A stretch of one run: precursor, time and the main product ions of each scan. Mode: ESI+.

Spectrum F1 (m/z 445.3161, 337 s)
|m/z|相対強度|
|:-:|:-:|
|222.955|8|
|231.223|6|
|233.065|12|
|240.969|7|
|265.129|8|
|311.124|7|
|315.062|6|
|402.883|7|
|443.342|11|
|445.315|100|

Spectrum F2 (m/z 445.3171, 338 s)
|m/z|相対強度|
|:-:|:-:|
|119.085|7|
|141.097|8|
|159.119|6|
|225.886|8|
|235.728|7|
|371.046|7|
|388.989|6|
|405.002|6|
|443.307|7|
|445.315|100|

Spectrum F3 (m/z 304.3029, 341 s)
|m/z|相対強度|
|:-:|:-:|
|89.026|6|
|91.052|9|
|162.948|6|
|164.918|5|
|212.231|6|
|213.248|6|
|238.853|11|
|247.252|11|
|266.883|6|
|304.299|100|

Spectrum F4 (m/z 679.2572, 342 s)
|m/z|相対強度|
|:-:|:-:|
|218.924|5|
|335.199|7|
|336.730|5|
|337.103|63|
|338.108|15|
|365.137|100|
|366.101|7|
|366.138|17|
|514.051|5|
|550.562|6|

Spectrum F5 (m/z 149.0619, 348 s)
|m/z|相対強度|
|:-:|:-:|
|105.037|6|
|134.098|28|
|135.103|41|
|149.060|100|

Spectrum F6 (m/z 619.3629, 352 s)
|m/z|相対強度|
|:-:|:-:|
|190.994|7|
|200.950|6|
|232.990|7|
|308.160|6|
|330.999|6|
|342.955|7|
|474.277|7|
|515.337|9|
|573.330|8|
|619.364|100|

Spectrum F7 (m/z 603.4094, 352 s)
|m/z|相対強度|
|:-:|:-:|
|131.003|10|
|194.950|10|
|209.078|7|
|238.963|7|
|262.925|10|
|289.141|8|
|338.129|9|
|365.131|7|
|469.009|10|
|603.408|100|

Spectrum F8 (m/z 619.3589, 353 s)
|m/z|相対強度|
|:-:|:-:|
|109.053|56|
|274.914|60|
|324.836|56|
|337.110|82|
|338.115|60|
|352.912|73|
|371.168|51|
|469.205|91|
|573.357|78|
|574.350|100|

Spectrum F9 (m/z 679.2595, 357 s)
|m/z|相対強度|
|:-:|:-:|
|199.091|4|
|203.063|4|
|300.899|5|
|337.104|51|
|338.108|7|
|365.133|100|
|366.139|30|
|373.174|5|
|467.155|5|
|538.831|5|

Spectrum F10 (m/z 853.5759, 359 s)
|m/z|相対強度|
|:-:|:-:|
|454.801|6|
|613.043|7|
|657.075|6|
|721.129|6|
|755.929|10|
|808.006|8|
|808.995|7|
|849.982|7|
|851.014|10|
|853.588|100|

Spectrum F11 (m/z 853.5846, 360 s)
|m/z|相対強度|
|:-:|:-:|
|134.993|5|
|211.156|6|
|235.978|5|
|338.145|5|
|384.941|5|
|545.334|5|
|687.125|6|
|807.993|6|
|818.873|5|
|853.588|100|

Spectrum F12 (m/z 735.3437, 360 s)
|m/z|相対強度|
|:-:|:-:|
|128.952|9|
|183.909|9|
|321.142|17|
|337.111|12|
|354.092|7|
|421.235|100|
|464.122|7|
|477.991|12|
|669.404|7|
|696.994|8|

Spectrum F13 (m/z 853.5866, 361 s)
|m/z|相対強度|
|:-:|:-:|
|80.945|65|
|120.931|100|
|235.090|81|
|271.155|86|
|463.922|76|
|567.028|81|
|595.760|89|
|816.436|76|
|833.001|84|
|850.064|92|

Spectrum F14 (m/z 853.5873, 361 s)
|m/z|相対強度|
|:-:|:-:|
|161.015|3|
|164.930|4|
|220.930|3|
|246.920|3|
|321.024|4|
|381.009|3|
|429.284|3|
|526.973|3|
|808.005|11|
|853.585|100|

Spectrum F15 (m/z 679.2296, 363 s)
|m/z|相対強度|
|:-:|:-:|
|226.953|5|
|337.103|67|
|338.105|6|
|364.889|7|
|365.039|5|
|365.135|100|
|366.140|25|
|367.139|6|
|514.835|6|
|633.032|6|

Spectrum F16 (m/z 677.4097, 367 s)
|m/z|相対強度|
|:-:|:-:|
|337.104|68|
|338.107|12|
|355.108|8|
|365.133|100|
|366.154|7|
|367.139|9|
|455.032|7|
|561.832|9|
|620.447|8|
|677.404|60|

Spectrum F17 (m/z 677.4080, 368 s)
|m/z|相対強度|
|:-:|:-:|
|128.960|5|
|337.106|39|
|338.102|12|
|365.075|5|
|365.136|100|
|365.212|4|
|366.140|26|
|542.523|5|
|631.411|6|
|677.412|49|

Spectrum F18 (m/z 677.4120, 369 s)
|m/z|相対強度|
|:-:|:-:|
|81.034|6|
|264.881|7|
|337.102|66|
|338.103|19|
|365.134|100|
|366.135|31|
|487.764|6|
|608.565|6|
|631.402|11|
|677.411|85|

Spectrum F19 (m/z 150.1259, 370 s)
|m/z|相対強度|
|:-:|:-:|
|77.038|1|
|80.949|1|
|95.050|1|
|105.034|1|
|120.078|2|
|132.079|1|
|134.099|1|
|135.104|15|
|148.112|1|
|150.127|100|

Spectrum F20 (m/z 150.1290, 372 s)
|m/z|相対強度|
|:-:|:-:|
|98.030|1|
|105.033|3|
|108.853|1|
|118.147|1|
|134.096|1|
|135.083|1|
|135.104|11|
|136.098|1|
|144.152|1|
|150.128|100|

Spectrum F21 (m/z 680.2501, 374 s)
|m/z|相対強度|
|:-:|:-:|
|328.827|8|
|337.108|48|
|338.110|11|
|365.022|8|
|365.137|100|
|366.137|21|
|367.144|17|
|508.696|8|
|677.403|14|
|678.412|9|

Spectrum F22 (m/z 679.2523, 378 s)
|m/z|相対強度|
|:-:|:-:|
|186.908|5|
|337.104|34|
|338.112|13|
|365.020|6|
|365.071|6|
|365.135|100|
|366.140|22|
|390.793|5|
|438.816|4|
|677.412|6|

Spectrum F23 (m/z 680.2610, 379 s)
|m/z|相対強度|
|:-:|:-:|
|180.895|4|
|337.104|44|
|365.135|100|
|366.140|14|
|367.137|4|
|389.866|3|
|467.805|4|
|677.417|4|
|677.931|5|
|678.418|4|

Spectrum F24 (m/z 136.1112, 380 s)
|m/z|相対強度|
|:-:|:-:|
|120.078|7|
|136.110|100|

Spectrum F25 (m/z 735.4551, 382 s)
|m/z|相対強度|
|:-:|:-:|
|80.948|8|
|128.956|8|
|186.048|9|
|324.855|8|
|394.807|8|
|399.835|10|
|416.119|8|
|614.718|10|
|689.432|8|
|735.447|100|

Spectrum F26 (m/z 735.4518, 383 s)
|m/z|相対強度|
|:-:|:-:|
|226.952|11|
|366.100|7|
|508.911|8|
|542.338|7|
|631.396|7|
|674.722|9|
|689.446|27|
|692.024|9|
|715.607|8|
|735.452|100|

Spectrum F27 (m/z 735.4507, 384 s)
|m/z|相対強度|
|:-:|:-:|
|158.962|5|
|226.941|4|
|265.175|5|
|337.102|4|
|367.213|5|
|631.406|8|
|643.455|4|
|689.457|4|
|690.454|5|
|735.450|100|

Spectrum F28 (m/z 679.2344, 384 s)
|m/z|相対強度|
|:-:|:-:|
|164.932|7|
|226.955|6|
|323.837|4|
|337.105|37|
|338.108|16|
|339.111|7|
|365.138|100|
|366.139|16|
|677.297|5|
|677.408|5|

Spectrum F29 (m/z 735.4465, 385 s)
|m/z|相対強度|
|:-:|:-:|
|288.857|9|
|337.098|8|
|420.852|13|
|598.777|11|
|674.134|9|
|686.161|9|
|689.445|46|
|726.046|9|
|733.488|9|
|735.455|100|

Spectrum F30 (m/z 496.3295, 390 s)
|m/z|相対強度|
|:-:|:-:|
|81.033|8|
|117.090|14|
|133.081|8|
|213.213|8|
|226.955|10|
|255.163|8|
|302.718|8|
|362.944|10|
|380.959|8|
|496.331|100|

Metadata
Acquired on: maXis
Study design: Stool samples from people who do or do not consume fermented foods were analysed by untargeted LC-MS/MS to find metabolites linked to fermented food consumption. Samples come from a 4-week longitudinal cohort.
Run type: blank
Title: Danone fermentation study
Repository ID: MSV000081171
